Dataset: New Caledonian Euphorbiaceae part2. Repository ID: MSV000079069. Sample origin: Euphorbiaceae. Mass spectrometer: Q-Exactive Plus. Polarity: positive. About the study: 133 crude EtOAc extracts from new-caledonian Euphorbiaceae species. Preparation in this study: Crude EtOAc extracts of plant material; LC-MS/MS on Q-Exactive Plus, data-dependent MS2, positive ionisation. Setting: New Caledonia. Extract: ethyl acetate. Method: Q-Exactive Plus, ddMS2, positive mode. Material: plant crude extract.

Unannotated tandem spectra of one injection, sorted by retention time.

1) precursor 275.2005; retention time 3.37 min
Strong: [275.200, 159.117, 147.117, 145.101, 133.101, 131.085, 121.101, 119.086, 109.102, 107.086, 105.070, 95.086, 93.070, 91.055, 81.070, 79.055, 67.055, 55.055]

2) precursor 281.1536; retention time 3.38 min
Strong: [281.153, 263.143, 239.106, 238.098, 237.127, 225.091, 214.094, 213.091]
Weak: [264.146, 253.122, 248.119, 239.142, 237.091, 223.075, 221.096, 197.096]

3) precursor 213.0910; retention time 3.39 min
Strong: [213.091, 185.096, 170.073]
Weak: [198.067, 195.079, 186.100, 171.076, 168.089, 167.086, 158.104, 157.101, 157.065, 152.062, 143.086, 142.078, 141.070, 129.070, 69.034]

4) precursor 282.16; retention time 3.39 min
Strong: [264.146, 263.143, 239.106, 238.098, 225.091, 223.075, 214.094, 213.091, 197.096]
Weak: [282.157, 253.122, 248.119, 240.110, 238.132, 237.127, 237.091, 226.094, 221.096]

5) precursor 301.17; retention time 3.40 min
Strong: [215.097, 215.070, 214.094, 213.091]

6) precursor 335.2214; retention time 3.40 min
Strong: [253.143, 215.070, 153.091, 149.096, 145.101, 135.081, 131.086, 125.096, 121.101, 111.081, 109.102, 107.086, 105.070, 93.070, 83.086, 81.070, 69.071, 55.055]

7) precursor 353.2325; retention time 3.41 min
Strong: [253.143, 205.124, 189.128, 159.117, 147.117, 145.101, 135.080, 131.086, 121.101, 119.086, 109.101, 107.086, 105.070, 95.086, 93.070, 83.086, 69.070, 55.055]

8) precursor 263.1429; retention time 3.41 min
Strong: [263.143, 248.119]
Weak: [249.123, 247.112, 235.148, 235.112, 234.103, 233.096, 221.096, 220.125, 209.096, 205.101, 193.101, 109.101, 95.086]

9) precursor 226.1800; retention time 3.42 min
Strong: [226.180, 181.158, 180.175, 163.148, 124.112, 121.101, 111.081, 107.086, 97.101, 97.065, 95.086, 93.070, 83.086, 81.070, 69.070, 67.055, 57.071, 55.055]

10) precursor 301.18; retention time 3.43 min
Strong: [215.107, 214.094, 213.091]
Weak: [216.110, 215.071, 159.116, 145.101, 62.019]

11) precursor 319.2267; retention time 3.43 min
Strong: [319.226, 301.216, 257.190, 249.185, 179.107, 161.096, 149.096, 147.081, 145.101, 135.117, 133.101, 123.117, 121.101, 119.086, 109.101, 107.086, 95.086, 93.070]

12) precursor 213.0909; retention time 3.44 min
Strong: [213.091, 185.096, 170.072]
Weak: [198.068, 195.078, 186.099, 171.078, 167.085, 157.101, 157.065, 152.062, 143.085, 142.078, 129.070, 88.076, 69.034]

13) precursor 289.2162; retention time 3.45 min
Strong: [289.216, 243.210, 201.163, 187.148, 173.132, 159.117, 149.132, 147.117, 135.117, 133.101, 123.117, 121.101, 119.086, 109.101, 107.086, 95.086, 93.070, 81.070]

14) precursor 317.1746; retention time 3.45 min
Strong: [299.164, 285.075, 281.153, 263.143, 253.158, 239.143, 239.106, 225.091, 221.096, 213.091, 211.111, 201.091, 199.075, 197.096, 187.075, 185.096, 147.080, 95.086]

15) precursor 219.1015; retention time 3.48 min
Strong: [219.101, 201.163, 201.091, 192.962, 189.091, 174.067, 159.116, 159.080, 159.007, 157.065, 150.951, 145.101, 141.070, 134.956, 131.085, 121.101, 109.101, 95.086]

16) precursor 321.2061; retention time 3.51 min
Strong: [239.127, 219.029, 175.111, 153.091, 151.039, 147.117, 135.080, 125.096, 123.117, 121.101, 119.086, 109.101, 107.086, 95.086, 93.070, 83.086, 81.070, 69.070]

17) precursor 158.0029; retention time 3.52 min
Strong: [146.961, 135.945, 128.951, 125.003, 115.964, 106.992, 97.008, 78.997, 55.935]
Weak: [153.956, 117.960, 114.972, 107.951, 90.948, 88.969, 74.938, 72.938]

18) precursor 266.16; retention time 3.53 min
Strong: [248.151, 247.148, 232.124, 224.115, 223.147, 223.112, 222.137, 221.132, 210.099, 209.096, 207.116, 207.080, 206.108, 205.101, 198.099, 197.096, 195.117, 181.101]

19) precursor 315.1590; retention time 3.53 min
Strong: [315.159, 297.149, 279.136, 265.117, 264.114, 229.086, 215.070, 213.091, 211.075, 210.068, 199.076, 198.067, 197.059, 169.065, 143.086]
Weak: [223.075, 214.062, 212.080]

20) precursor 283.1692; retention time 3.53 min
Strong: [199.075, 198.100, 197.096, 195.080]
Weak: [283.169, 267.138, 231.899, 209.096, 121.029, 69.070]

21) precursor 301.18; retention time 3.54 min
Strong: [301.179, 197.096]
Weak: [265.158, 215.071, 214.094, 213.091, 211.111, 199.112, 198.099, 187.075, 185.096, 173.096, 147.080, 147.044, 145.065, 121.101, 95.086, 62.019]

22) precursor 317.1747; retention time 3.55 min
Strong: [317.175, 299.201, 299.164, 287.200, 281.154, 213.091, 211.112, 211.076, 201.090, 187.075, 185.096, 177.054, 159.080, 147.117, 147.044, 121.102, 107.086, 95.086]

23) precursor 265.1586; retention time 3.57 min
Strong: [265.159, 248.151, 247.148, 232.125, 223.147, 223.112, 222.137, 221.132, 210.099, 209.096, 207.116, 207.081, 206.108, 205.101, 197.096, 195.117, 181.101]
Weak: [222.104]

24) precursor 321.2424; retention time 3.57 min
Strong: [321.242, 285.222, 273.221, 187.148, 161.132, 147.117, 145.101, 135.117, 133.101, 123.117, 121.101, 119.086, 109.102, 107.086, 95.086, 93.070, 83.050, 81.070]

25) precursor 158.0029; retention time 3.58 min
Strong: [135.945, 128.951, 125.003, 106.992, 97.008, 78.998, 55.935]
Weak: [153.956, 146.961, 117.960, 115.964, 107.951, 90.948, 88.969]

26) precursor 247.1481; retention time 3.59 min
Strong: [247.148, 232.124, 217.101]
Weak: [233.128, 231.116, 224.927, 219.116, 218.108, 206.106, 205.101, 204.093, 203.085, 186.927, 135.117]

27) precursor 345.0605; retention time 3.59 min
Strong: [345.060, 331.040, 330.037, 315.013, 314.038, 313.034, 285.039]
Weak: [329.028, 312.027]

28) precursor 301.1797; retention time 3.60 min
Strong: [301.179, 197.096, 147.044]
Weak: [283.169, 251.143, 199.111, 199.075, 198.102, 187.075, 185.096, 173.096, 149.060, 147.080, 121.102, 109.102, 95.086, 81.070, 62.019]

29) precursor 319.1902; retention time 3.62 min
Strong: [301.180, 161.060, 147.044, 123.117]
Weak: [319.188, 187.075, 163.075, 148.047, 135.080, 95.086, 81.070]

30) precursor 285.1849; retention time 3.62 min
Strong: [285.185, 267.174, 252.151, 225.127, 213.127, 211.112, 199.112, 197.096, 185.096, 183.080, 173.096, 171.080, 147.080, 133.101, 121.101, 109.101, 107.086, 95.086]

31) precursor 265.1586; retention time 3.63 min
Strong: [265.157, 248.151, 247.148, 232.124, 223.147, 223.112, 222.137, 222.104, 221.132, 210.099, 209.096, 207.116, 207.081, 206.108, 205.101, 197.096, 195.117, 181.101]

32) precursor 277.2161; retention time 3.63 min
Strong: [277.215, 259.206, 241.195, 175.148, 161.132, 149.096, 135.117, 135.080, 123.117, 121.101, 119.086, 109.101, 107.086, 105.070, 95.086, 93.070, 83.050, 81.070]

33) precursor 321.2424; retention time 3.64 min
Strong: [321.242, 161.132, 151.112, 149.132, 147.117, 135.117, 135.080, 133.101, 123.117, 121.101, 119.086, 109.101, 107.086, 105.070, 95.086, 93.070, 83.050, 81.070]

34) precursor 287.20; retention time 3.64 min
Strong: [287.201, 149.096, 147.080, 109.101, 95.086]
Weak: [173.096, 161.132, 148.084, 133.101, 123.117, 107.086, 81.070]

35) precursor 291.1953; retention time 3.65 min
Strong: [273.185, 161.096, 149.096, 147.080, 145.101, 135.080, 133.101, 131.085, 121.101, 119.086, 107.086, 105.070, 95.086, 93.070, 91.055, 81.070, 67.055, 55.055]

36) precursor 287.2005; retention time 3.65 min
Strong: [287.200, 150.099, 149.096, 148.084, 147.080]
Weak: [173.096, 133.101, 109.101, 95.086]

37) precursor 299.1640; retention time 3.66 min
Strong: [299.164, 281.154, 263.143, 253.158, 239.142, 238.135, 237.127, 215.070, 213.091, 211.111, 199.111, 197.096, 185.096, 183.080, 173.096, 171.080, 133.065, 97.065]

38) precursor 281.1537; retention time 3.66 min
Strong: [281.153, 263.143, 253.158, 251.143, 248.119, 239.143, 239.107, 238.135, 237.127, 225.127, 225.091, 223.112, 211.112, 209.096, 199.075, 197.096, 185.096, 95.086]

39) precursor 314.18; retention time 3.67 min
Strong: [229.086, 228.110, 227.106]

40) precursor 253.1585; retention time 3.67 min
Strong: [253.158, 238.135, 225.127, 224.119, 212.115, 211.111, 198.101, 197.096, 185.096, 183.080, 171.080, 147.080, 133.065, 95.086, 83.086, 81.070, 69.070]
Weak: [121.101]

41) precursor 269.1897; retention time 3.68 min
Strong: [269.189, 255.170, 254.166, 239.142, 227.141, 226.135, 213.128, 199.112, 185.096, 183.080, 173.096, 159.117, 147.117, 145.101, 119.085, 109.101, 107.086, 95.086]

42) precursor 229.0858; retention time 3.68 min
Strong: [229.086, 187.075]
Weak: [212.078, 211.075, 188.079, 183.080, 159.080, 155.085, 109.101, 67.055]

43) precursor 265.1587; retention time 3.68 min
Strong: [265.159, 248.151, 247.148, 237.126, 232.125, 223.147, 223.112, 222.138, 222.104, 221.132, 210.100, 209.096, 207.115, 207.080, 205.101, 197.096, 195.116, 181.101]

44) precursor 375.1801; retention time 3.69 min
Strong: [208.109, 207.101, 195.101, 192.078, 189.091, 181.086, 161.096, 161.060, 143.085]
Weak: [209.117, 193.086, 176.083, 171.081, 166.062, 163.075, 162.063, 154.062, 147.080]

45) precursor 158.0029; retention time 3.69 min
Strong: [135.945, 128.951, 125.003, 115.964, 106.992, 97.008, 78.998, 55.935]
Weak: [153.956, 146.961, 117.960, 114.972, 107.951, 90.948, 88.969, 74.938, 72.938]

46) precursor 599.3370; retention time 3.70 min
Strong: [301.143, 265.158, 247.148, 223.148, 223.112, 221.132, 215.070, 213.091, 211.111, 209.096, 199.111, 197.096]
Weak: [477.244, 281.189, 266.163, 248.152, 198.099, 181.101]

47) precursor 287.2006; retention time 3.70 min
Strong: [287.200, 149.096, 147.080, 109.101, 95.086]
Weak: [269.226, 173.096, 161.132, 159.117, 148.084, 147.117, 135.117, 133.101, 123.117, 121.101, 119.086, 107.086, 81.070]

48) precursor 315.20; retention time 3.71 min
Strong: [230.089, 229.086]
Weak: [64.043, 60.045]

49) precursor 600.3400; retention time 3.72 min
Strong: [301.143, 266.163, 265.158, 248.151, 247.148, 223.147, 223.112, 221.132, 215.070, 213.091, 211.111, 198.099, 197.096]
Weak: [281.188, 209.096, 199.112, 199.075, 181.101]

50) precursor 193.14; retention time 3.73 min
Strong: [193.141, 120.052, 119.049]
Weak: [100.076, 72.045]

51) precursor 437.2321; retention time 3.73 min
Strong: [349.142, 285.112, 283.168, 265.159, 209.096, 197.096, 195.080, 185.096, 171.080, 167.070, 157.065, 147.117, 131.049, 121.101, 109.101, 107.086, 95.086, 81.070]

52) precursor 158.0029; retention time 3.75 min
Strong: [135.945, 128.951, 125.003, 117.960, 115.964, 106.992, 97.008, 78.998, 55.935]
Weak: [153.956, 146.961, 107.951, 90.948, 88.969, 74.938, 72.938]

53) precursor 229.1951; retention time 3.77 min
Strong: [229.195, 212.065, 187.148, 173.132, 159.117, 147.117, 145.101, 135.117, 133.101, 121.101, 119.086, 109.101, 107.086, 105.070, 95.086, 93.070, 81.070, 64.051]

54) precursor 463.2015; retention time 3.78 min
Strong: [160.953, 155.974, 132.958, 114.092]
Weak: [343.134, 173.985, 95.086]

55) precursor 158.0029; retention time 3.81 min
Strong: [135.945, 128.951, 125.003, 117.960, 115.964, 106.992, 97.008, 78.997, 55.935]
Weak: [153.956, 146.961, 107.951, 90.948, 88.969, 74.938, 72.938]

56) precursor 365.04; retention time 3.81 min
Strong: [333.015, 321.052, 306.029, 286.083]
Weak: [307.031, 291.005, 289.025]

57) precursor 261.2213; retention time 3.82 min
Strong: [261.221, 243.210, 187.148, 173.133, 159.117, 147.117, 135.117, 135.023, 133.101, 123.117, 123.080, 121.101, 119.086, 111.081, 109.101, 107.086, 95.086, 81.070]

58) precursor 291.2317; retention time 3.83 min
Strong: [255.210, 187.148, 185.132, 175.148, 151.112, 149.096, 145.101, 137.096, 135.117, 135.080, 133.101, 123.117, 121.101, 119.086, 109.101, 107.086, 95.086, 81.070]

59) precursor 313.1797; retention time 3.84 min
Strong: [313.179, 295.169, 277.158, 267.174, 253.158, 252.150, 237.127, 227.107, 225.127, 213.127, 211.111, 199.112, 197.096, 173.096, 173.060, 159.080, 147.080, 121.101]

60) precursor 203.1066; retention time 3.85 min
Strong: [203.106, 188.083, 175.112, 175.075, 174.067, 157.101, 147.117]
Weak: [185.096, 160.088, 133.101, 119.086, 109.101, 107.086, 107.049, 105.070, 95.086, 84.960, 69.034]

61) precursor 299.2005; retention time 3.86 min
Strong: [299.200, 229.122, 215.106, 203.106, 189.091, 163.075, 135.080, 123.117, 109.101, 81.070]
Weak: [243.138, 213.091, 201.091, 191.107, 177.091, 97.102, 95.086, 69.070]

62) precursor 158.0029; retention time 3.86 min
Strong: [135.945, 128.951, 125.003, 117.960, 115.964, 106.992, 97.008, 78.998, 55.935]
Weak: [153.956, 146.961, 107.951, 102.092, 90.948, 88.969, 88.076, 74.938, 72.938]

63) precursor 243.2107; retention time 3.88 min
Strong: [243.210, 201.164, 187.148, 173.132, 161.132, 159.117, 147.117, 145.101, 135.117, 133.101, 131.086, 121.101, 119.086, 109.101, 107.086, 105.070, 95.086, 81.070]

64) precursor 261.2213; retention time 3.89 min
Strong: [261.221, 243.210, 189.164, 187.148, 173.132, 161.132, 159.117, 147.117, 135.117, 133.101, 123.081, 121.101, 119.086, 111.081, 109.101, 107.086, 95.086, 81.070]

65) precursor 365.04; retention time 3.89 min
Strong: [333.016, 321.052, 306.029]
Weak: [334.019, 307.032, 290.034, 289.026, 286.083]

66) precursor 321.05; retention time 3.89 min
Strong: [321.052, 306.029, 286.083]
Weak: [307.032]

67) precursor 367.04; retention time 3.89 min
Strong: [335.013, 334.019, 323.049, 309.029, 308.026, 307.033]
Weak: [336.017, 322.056, 306.028, 292.033, 291.022, 286.083]

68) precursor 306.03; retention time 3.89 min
Strong: [306.029, 291.005]
Weak: [292.009, 287.164, 263.010, 262.002]

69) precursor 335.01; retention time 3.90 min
Strong: [335.013]
Weak: [320.992, 319.989, 318.995, 307.017, 302.214, 301.212, 291.023, 286.189, 283.202, 279.023, 278.029, 268.177, 264.000, 263.005, 198.099, 189.123]

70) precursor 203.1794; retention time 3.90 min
Strong: [203.179, 175.148, 161.132, 147.117, 133.101, 123.117, 121.101, 119.086, 109.101, 107.086, 105.070, 95.086, 93.070, 84.960, 81.070]
Weak: [91.055, 69.070, 67.055]

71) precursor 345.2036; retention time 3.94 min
Strong: [345.203]
Weak: [327.197, 299.165, 243.102, 226.216, 201.091, 201.054, 191.070, 161.060, 145.065, 121.101, 119.085, 109.101, 107.086, 105.070, 95.086, 83.049, 81.070]

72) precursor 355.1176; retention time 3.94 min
Strong: [319.096, 307.096, 279.101, 277.086, 275.070, 247.075, 219.080, 205.086, 175.075, 175.039, 163.075, 162.068, 161.059, 137.060, 135.044, 131.049, 64.036]
Weak: [187.075]

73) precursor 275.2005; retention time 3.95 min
Strong: [275.200, 159.116, 147.117, 145.101, 133.101, 131.085, 121.101, 119.086, 107.086, 105.070, 95.086, 93.070, 91.054, 81.070, 79.054, 69.070, 67.055, 55.055]

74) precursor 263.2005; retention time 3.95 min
Strong: [161.096, 147.080, 121.065, 95.086, 69.034]
Weak: [179.143, 161.132, 149.096, 133.101, 122.068, 119.086, 109.101, 109.065, 105.070, 93.070, 81.070, 69.070, 67.055]
